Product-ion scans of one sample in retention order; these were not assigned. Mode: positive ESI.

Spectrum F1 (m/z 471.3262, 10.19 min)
1. [80.9474,5]
2. [90.9774,4]
3. [125.0946,3]
4. [156.0755,3]
5. [188.7852,5]
6. [190.9029,5]
7. [206.1139,4]
8. [263.0697,4]
9. [301.1229,3]
10. [322.2346,3]
11. [335.1543,4]
12. [404.9737,8]
13. [405.2107,4]
14. [423.3352,5]
15. [446.3300,4]
16. [468.2428,5]
17. [468.3501,6]
18. [468.5414,4]
19. [469.1702,8]
20. [469.2142,5]
21. [469.3462,3]
22. [471.3322,100]

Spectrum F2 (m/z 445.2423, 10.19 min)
1. [87.0057,4]
2. [90.9775,3]
3. [158.9626,4]
4. [164.9312,5]
5. [172.9773,3]
6. [184.8873,8]
7. [263.1311,4]
8. [281.1598,3]
9. [299.1501,6]
10. [306.9785,3]
11. [358.1555,5]
12. [399.2417,6]
13. [400.2399,6]
14. [405.0073,5]
15. [442.3327,3]
16. [443.0498,4]
17. [443.3037,25]
18. [445.2405,100]

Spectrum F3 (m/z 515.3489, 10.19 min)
1. [80.9494,5]
2. [90.9841,4]
3. [132.9906,6]
4. [167.1009,5]
5. [216.0781,5]
6. [226.9523,7]
7. [283.2656,6]
8. [284.2708,7]
9. [331.0301,4]
10. [353.1674,4]
11. [381.7993,4]
12. [412.2884,5]
13. [445.1633,5]
14. [447.2435,5]
15. [469.3087,5]
16. [507.8145,5]
17. [512.3657,6]
18. [512.4008,4]
19. [513.2651,5]
20. [513.3152,6]
21. [513.5043,6]
22. [515.3545,100]

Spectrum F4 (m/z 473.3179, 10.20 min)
1. [82.9463,4]
2. [135.0061,6]
3. [162.0523,4]
4. [198.9382,4]
5. [206.9228,4]
6. [289.1164,6]
7. [304.9891,6]
8. [335.0484,4]
9. [385.1558,3]
10. [387.9580,4]
11. [407.2097,4]
12. [414.9778,5]
13. [427.2974,3]
14. [432.9665,5]
15. [448.1622,4]
16. [459.2700,3]
17. [462.9309,3]
18. [470.3151,4]
19. [470.3942,4]
20. [470.9927,4]
21. [471.3299,100]

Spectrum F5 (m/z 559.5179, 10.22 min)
1. [87.0441,6]
2. [88.0451,6]
3. [99.0840,9]
4. [162.9926,6]
5. [163.0329,7]
6. [215.1689,9]
7. [225.0387,7]
8. [226.9484,13]
9. [243.2111,9]
10. [287.9902,7]
11. [391.1551,6]
12. [393.2174,6]
13. [394.0927,7]
14. [411.2678,10]
15. [415.2383,9]
16. [457.2712,8]
17. [515.3181,11]
18. [517.9429,6]
19. [547.6358,10]
20. [557.0005,8]
21. [557.4086,10]
22. [559.5195,100]

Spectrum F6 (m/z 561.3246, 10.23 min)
1. [82.9470,3]
2. [133.0995,3]
3. [222.9795,2]
4. [223.8654,2]
5. [226.9562,5]
6. [233.1727,2]
7. [234.9966,2]
8. [237.1168,3]
9. [285.0165,3]
10. [327.3438,3]
11. [399.2393,3]
12. [417.2440,3]
13. [474.2837,2]
14. [500.9794,3]
15. [505.3493,2]
16. [513.3649,3]
17. [515.2617,3]
18. [515.3212,5]
19. [559.2678,3]
20. [559.3821,70]
21. [559.5210,32]
22. [561.3270,100]

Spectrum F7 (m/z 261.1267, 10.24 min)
1. [90.9795,11]
2. [122.9833,7]
3. [180.7852,11]
4. [191.9050,6]
5. [261.1303,100]

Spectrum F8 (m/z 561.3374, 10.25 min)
1. [106.9642,4]
2. [132.9867,5]
3. [153.0511,4]
4. [158.9592,5]
5. [226.9587,4]
6. [243.9449,4]
7. [299.2905,4]
8. [319.1363,5]
9. [330.8471,5]
10. [371.2319,4]
11. [396.0912,7]
12. [399.2352,4]
13. [437.1891,5]
14. [469.3126,4]
15. [473.2747,9]
16. [480.9788,4]
17. [515.3254,17]
18. [516.3206,5]
19. [558.0237,4]
20. [559.2703,5]
21. [559.3827,100]
22. [559.5135,44]

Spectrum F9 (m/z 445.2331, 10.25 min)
1. [80.9532,16]
2. [118.9801,27]
3. [194.0319,22]
4. [198.0171,24]
5. [275.0420,16]
6. [276.9449,22]
7. [292.9646,22]
8. [310.9451,21]
9. [318.9592,21]
10. [321.2167,22]
11. [353.2279,16]
12. [361.1879,26]
13. [373.2513,22]
14. [379.0296,18]
15. [399.2347,33]
16. [400.2487,41]
17. [405.0035,33]
18. [425.0143,17]
19. [442.2529,20]
20. [442.2942,35]
21. [443.2432,16]
22. [443.3023,100]

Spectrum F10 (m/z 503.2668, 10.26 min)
1. [168.0806,22]
2. [198.0142,34]
3. [252.9684,19]
4. [262.1958,22]
5. [266.0183,20]
6. [266.9853,19]
7. [300.9596,22]
8. [323.1671,19]
9. [336.9945,28]
10. [353.2426,34]
11. [387.7483,20]
12. [392.8787,21]
13. [418.9672,27]
14. [434.9669,20]
15. [436.9631,23]
16. [437.0360,21]
17. [438.2290,29]
18. [457.2750,100]
19. [459.2833,23]
20. [462.9993,27]
21. [501.0075,21]
22. [501.3503,49]

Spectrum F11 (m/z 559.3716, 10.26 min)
1. [87.0453,75]
2. [90.9760,76]
3. [184.0722,30]
4. [190.9278,42]
5. [193.1197,44]
6. [203.1271,58]
7. [206.1408,86]
8. [269.2977,34]
9. [362.9164,30]
10. [447.3029,43]
11. [457.2751,33]
12. [513.3788,42]
13. [517.2910,33]
14. [536.8563,29]
15. [541.2256,32]
16. [554.1321,35]
17. [556.2114,35]
18. [556.2493,33]
19. [556.3870,100]
20. [557.3533,43]
21. [557.4009,51]
22. [557.5019,38]

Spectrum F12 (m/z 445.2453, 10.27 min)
1. [80.9463,4]
2. [121.0694,5]
3. [165.0616,4]
4. [218.9195,4]
5. [279.0130,3]
6. [308.8985,2]
7. [324.9804,3]
8. [325.0913,6]
9. [341.1958,3]
10. [358.9897,2]
11. [382.9787,4]
12. [398.1753,3]
13. [399.1855,3]
14. [399.2404,13]
15. [424.9796,3]
16. [439.6627,3]
17. [443.2033,4]
18. [443.2341,8]
19. [443.3009,21]
20. [445.2411,100]

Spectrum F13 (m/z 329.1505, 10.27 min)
1. [90.9771,36]
2. [101.0825,8]
3. [109.1017,6]
4. [158.9658,11]
5. [176.9733,5]
6. [262.8699,5]
7. [327.1338,7]
8. [329.1553,100]

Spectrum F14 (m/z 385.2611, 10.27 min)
1. [90.9770,12]
2. [111.0748,15]
3. [131.0882,18]
4. [144.0136,15]
5. [188.0690,9]
6. [216.9246,28]
7. [218.9201,19]
8. [338.3331,14]
9. [341.1955,11]
10. [382.9977,17]
11. [383.1752,8]
12. [383.2780,79]
13. [385.2564,100]

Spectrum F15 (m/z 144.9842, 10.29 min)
1. [121.9664,100]
2. [123.9660,2]
3. [131.9622,18]
4. [144.9819,49]

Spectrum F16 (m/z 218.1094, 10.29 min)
1. [80.9477,77]
2. [90.9760,100]
3. [108.0789,40]
4. [202.1222,35]

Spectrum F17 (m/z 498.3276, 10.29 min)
1. [82.9444,4]
2. [87.0451,17]
3. [135.1125,4]
4. [190.8977,5]
5. [199.1620,5]
6. [205.1307,4]
7. [226.9504,4]
8. [286.9874,4]
9. [295.8047,4]
10. [380.9142,4]
11. [382.7895,4]
12. [457.2586,4]
13. [481.3796,4]
14. [491.8632,5]
15. [494.5662,5]
16. [495.2136,5]
17. [495.2956,7]
18. [495.5657,100]
19. [496.3260,7]
20. [496.5777,30]
21. [496.7726,4]
22. [498.3345,6]

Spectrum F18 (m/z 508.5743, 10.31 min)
1. [83.0812,64]
2. [90.9791,97]
3. [157.1251,81]
4. [184.8883,58]
5. [187.1022,89]
6. [219.0977,50]
7. [221.0688,69]
8. [229.0786,89]
9. [256.2628,64]
10. [272.9674,56]
11. [283.1746,53]
12. [337.9289,83]
13. [338.8329,58]
14. [338.9373,72]
15. [358.2661,50]
16. [438.1855,47]
17. [440.9532,61]
18. [460.8524,72]
19. [476.9889,56]
20. [488.9993,56]
21. [505.3082,100]
22. [506.5888,56]

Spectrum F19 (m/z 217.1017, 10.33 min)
1. [80.9478,19]
2. [90.9756,16]
3. [158.9649,4]
4. [199.0441,6]
5. [217.1046,100]

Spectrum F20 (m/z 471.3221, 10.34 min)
1. [89.0588,3]
2. [131.0098,4]
3. [135.0561,3]
4. [172.0387,3]
5. [178.0691,4]
6. [184.8925,5]
7. [200.9762,3]
8. [219.0584,4]
9. [233.1139,4]
10. [264.2729,4]
11. [341.2730,4]
12. [345.2090,4]
13. [354.9808,4]
14. [409.2170,3]
15. [414.9756,3]
16. [432.9842,3]
17. [468.2483,7]
18. [468.2861,4]
19. [468.5435,9]
20. [468.9847,3]
21. [469.1531,3]
22. [471.3269,100]

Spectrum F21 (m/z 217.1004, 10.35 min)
1. [80.9515,21]
2. [90.9766,16]
3. [174.0333,7]
4. [217.1042,100]

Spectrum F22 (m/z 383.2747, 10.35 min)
1. [80.9487,8]
2. [156.9508,7]
3. [209.0636,6]
4. [232.1730,7]
5. [258.0962,5]
6. [261.1746,8]
7. [283.1205,5]
8. [315.0211,6]
9. [316.1834,4]
10. [321.1747,6]
11. [341.1915,7]
12. [365.2149,5]
13. [381.1581,10]
14. [381.1940,7]
15. [381.2382,4]
16. [381.3277,6]
17. [383.2773,100]

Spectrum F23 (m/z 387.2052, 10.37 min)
1. [82.9457,15]
2. [90.9752,13]
3. [148.9826,11]
4. [157.0887,15]
5. [184.0077,12]
6. [184.8872,11]
7. [252.8728,13]
8. [266.2460,10]
9. [283.1537,15]
10. [323.1466,13]
11. [329.1957,17]
12. [341.1913,46]
13. [342.1899,27]
14. [345.2018,14]
15. [385.2546,100]
16. [385.2923,23]

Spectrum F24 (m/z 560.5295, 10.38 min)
1. [128.0476,22]
2. [174.1271,23]
3. [185.8830,23]
4. [190.9984,20]
5. [222.9546,23]
6. [225.0607,23]
7. [239.0272,18]
8. [282.2817,59]
9. [289.1191,24]
10. [293.2073,28]
11. [299.3075,23]
12. [323.1442,25]
13. [366.9522,19]
14. [372.2345,24]
15. [422.2268,20]
16. [469.3143,24]
17. [489.9904,25]
18. [515.3236,100]
19. [516.3198,28]
20. [516.9910,27]
21. [519.0045,21]
22. [532.3236,32]

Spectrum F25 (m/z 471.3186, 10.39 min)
1. [119.0837,34]
2. [133.0862,27]
3. [140.9699,27]
4. [193.0866,24]
5. [216.9225,34]
6. [236.9856,28]
7. [283.1847,42]
8. [353.2846,27]
9. [366.1412,27]
10. [390.9659,35]
11. [423.2965,22]
12. [443.2301,36]
13. [453.8290,46]
14. [468.2597,45]
15. [468.3499,32]
16. [468.5365,34]
17. [468.9955,31]
18. [469.2546,46]
19. [469.3091,32]
20. [469.3481,100]

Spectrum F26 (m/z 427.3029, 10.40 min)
1. [90.9823,9]
2. [179.1428,4]
3. [198.0141,4]
4. [256.2632,6]
5. [301.1744,4]
6. [347.0188,6]
7. [384.0883,5]
8. [404.1876,4]
9. [425.2890,4]
10. [427.3030,100]

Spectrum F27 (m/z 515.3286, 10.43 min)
1. [80.9468,51]
2. [90.9770,33]
3. [164.9708,59]
4. [190.8710,52]
5. [226.9545,43]
6. [229.2391,34]
7. [256.2663,38]
8. [283.2660,67]
9. [287.9971,41]
10. [317.1145,43]
11. [351.0129,34]
12. [444.1283,57]
13. [445.1073,51]
14. [445.1805,38]
15. [451.4566,74]
16. [479.6822,39]
17. [489.7628,38]
18. [512.2263,34]
19. [512.8099,33]
20. [513.3816,39]
21. [513.4695,44]
22. [513.5095,100]

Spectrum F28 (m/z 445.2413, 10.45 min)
1. [118.0849,6]
2. [140.0453,5]
3. [151.0977,9]
4. [328.9912,5]
5. [341.1961,4]
6. [345.8015,5]
7. [351.9317,8]
8. [359.0373,7]
9. [387.0978,5]
10. [390.7050,6]
11. [399.2290,18]
12. [400.2378,6]
13. [401.1164,5]
14. [403.9769,8]
15. [443.3054,29]
16. [443.3333,26]
17. [445.2365,100]

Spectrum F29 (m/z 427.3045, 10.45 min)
1. [90.9765,34]
2. [140.9691,8]
3. [190.9023,13]
4. [268.9489,4]
5. [274.9493,7]
6. [290.9320,11]
7. [321.1042,4]
8. [358.1981,4]
9. [360.9372,8]
10. [419.8718,6]
11. [425.1493,5]
12. [425.2953,6]
13. [427.3042,100]

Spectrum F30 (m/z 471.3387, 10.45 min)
1. [80.9496,60]
2. [133.9818,76]
3. [264.1298,64]
4. [268.9189,48]
5. [272.9709,52]
6. [283.1544,50]
7. [287.1299,52]
8. [319.1917,100]
9. [348.2190,52]
10. [353.2610,50]
11. [416.1945,69]
12. [423.3499,62]
13. [425.3349,60]
14. [428.9724,62]
15. [432.9695,60]
16. [442.4800,52]
17. [451.3585,86]
18. [464.7029,52]
19. [468.3442,90]
20. [468.5436,62]
21. [469.4495,67]
22. [469.5446,79]

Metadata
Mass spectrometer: maXis
Study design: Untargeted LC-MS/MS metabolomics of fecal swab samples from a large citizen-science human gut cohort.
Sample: run type: blank
Title: AmericanGut3K dataset
